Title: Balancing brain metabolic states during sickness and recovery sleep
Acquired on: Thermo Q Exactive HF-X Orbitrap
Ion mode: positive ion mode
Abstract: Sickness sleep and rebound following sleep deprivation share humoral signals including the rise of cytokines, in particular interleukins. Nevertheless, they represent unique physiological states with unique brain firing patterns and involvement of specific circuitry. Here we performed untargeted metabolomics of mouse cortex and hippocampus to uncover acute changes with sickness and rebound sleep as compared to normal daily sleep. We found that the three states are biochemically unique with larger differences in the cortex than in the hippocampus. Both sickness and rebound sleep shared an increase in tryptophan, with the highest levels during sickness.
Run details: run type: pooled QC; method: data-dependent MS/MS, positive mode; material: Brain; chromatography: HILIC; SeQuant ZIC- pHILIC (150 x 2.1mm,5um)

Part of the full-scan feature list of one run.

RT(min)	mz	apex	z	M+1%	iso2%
7.83	344.0903	3.7e5	-	-	-
7.84	124.0868	5.0e6	-	-	-
7.84	172.0668	3.5e6	-	-	-
7.84	112.0949	3.9e5	-	-	-
7.87	114.0661	3.5e6	-	-	-
7.87	262.1280	6.0e5	-	-	-
7.87	144.1018	4.7e5	-	-	-
7.90	152.1280	5.0e6	-	-	-
7.92	234.0767	2.8e6	-	-	-
7.92	194.1174	8.6e5	-	-	-
7.92	217.1543	7.1e5	-	-	-
7.94	183.0862	1.6e6	-	-	-
7.96	205.0681	4.6e6	1	6	-
7.96	129.0545	4.0e5	-	-	-
7.96	200.1126	3.9e5	-	-	-
7.96	221.0417	3.8e5	-	-	-
7.97	130.1589	2.5e6	-	-	-
7.97	90.0913	1.2e6	-	-	-
7.97	111.0440	3.6e5	-	-	-
7.99	171.1126	6.8e6	-	-	-
7.99	282.1192	5.0e6	-	-	-
7.99	246.1445	7.4e5	1	11	-
7.99	150.0774	5.6e5	-	-	-
8.03	248.1125	1.1e6	1	12	-
8.03	220.1904	6.7e5	-	-	-
8.03	283.1225	4.5e5	-	-	-
8.03	277.0890	3.7e5	-	-	-
8.06	86.0599	1.5e6	-	-	-
8.06	212.0889	8.5e5	-	-	-
8.06	350.1010	5.5e5	-	-	-
8.06	112.0756	4.1e5	-	-	-
8.07	111.0916	5.3e6	-	-	-
8.09	88.0756	7.6e6	-	-	-
8.09	355.1704	6.2e5	-	-	-
8.10	292.1022	7.3e6	1	10	-
8.10	348.0685	2.9e6	1	11	6
8.10	413.1758	1.8e6	1	17	-
8.10	121.0283	8.5e5	-	-	-
8.10	256.0811	7.1e5	-	-	-
8.10	180.0865	7.1e5	-	-	-
8.10	197.0444	4.1e5	-	-	-
8.12	322.1062	1.6e6	1	13	-
8.12	314.0840	1.1e6	1	13	-
8.12	212.1021	7.3e5	-	-	-
8.12	641.2001	6.6e5	1	31	-
8.12	543.1821	5.6e5	-	-	-
8.13	194.0845	5.6e6	-	-	-
8.13	123.0844	4.2e5	-	-	-
8.14	118.0861	7.4e6	-	-	-
8.14	349.1170	4.9e6	1	11	5
8.14	423.1821	3.9e5	-	-	-
8.14	176.1280	3.6e5	-	-	-
8.19	156.9905	7.6e5	-	-	-
8.20	176.0916	1.2e6	1	9	-
8.22	88.0756	7.4e6	-	-	-
8.23	193.9976	7.0e5	-	-	-
8.23	148.0603	3.9e5	-	-	-
8.25	120.0654	6.1e6	-	-	-
8.25	152.1280	5.2e6	-	-	-
8.25	385.1281	2.3e6	1	15	-
8.25	176.9711	2.1e6	-	-	-
8.25	90.0549	5.0e5	-	-	-
8.26	203.0524	4.4e5	-	-	-
8.27	210.0608	2.4e6	1	6	-
8.27	174.0396	1.4e6	-	-	-
8.27	212.0698	1.1e6	-	-	-
8.27	169.0494	5.7e5	-	-	-
8.29	125.0759	5.6e6	-	-	-
8.29	263.0733	3.8e6	1	9	-
8.29	134.0811	1.3e6	-	-	-
8.29	187.0600	7.4e5	-	-	-
8.29	97.0284	6.6e5	-	-	-
8.29	223.0809	5.4e5	-	-	-
8.30	171.1127	7.0e6	-	-	-
8.30	132.1018	4.0e6	-	-	-
8.30	290.1341	1.4e6	1	15	-
8.30	364.1165	1.3e6	-	-	-
8.30	298.0392	5.0e5	-	-	-
8.30	198.9530	4.8e5	-	-	-
8.32	168.0766	6.1e5	-	-	-
8.32	279.0472	5.1e5	-	-	-
8.32	233.1494	4.0e5	-	-	-
8.33	74.0599	4.4e6	-	-	-
8.33	177.0392	4.2e6	-	-	-
8.34	199.0211	8.5e5	-	-	-
8.34	360.1493	8.4e5	1	14	-
8.34	574.0937	7.1e5	-	-	-
8.34	361.0566	4.2e5	-	-	-
8.34	383.0385	4.0e5	-	-	-
8.34	214.9948	3.7e5	-	-	-
8.36	207.0610	2.4e6	1	6	-
8.36	212.0901	7.4e5	-	-	-
8.36	146.9802	6.8e5	-	-	-
8.36	480.1144	4.5e5	-	-	-
8.37	74.0599	6.7e6	1	3	-
8.37	118.1225	2.8e6	1	6	-
8.37	308.0905	2.2e6	-	-	-
8.37	265.0848	2.0e6	1	11	-
8.37	144.9821	1.9e6	-	-	-
8.37	120.0680	1.1e6	-	-	-
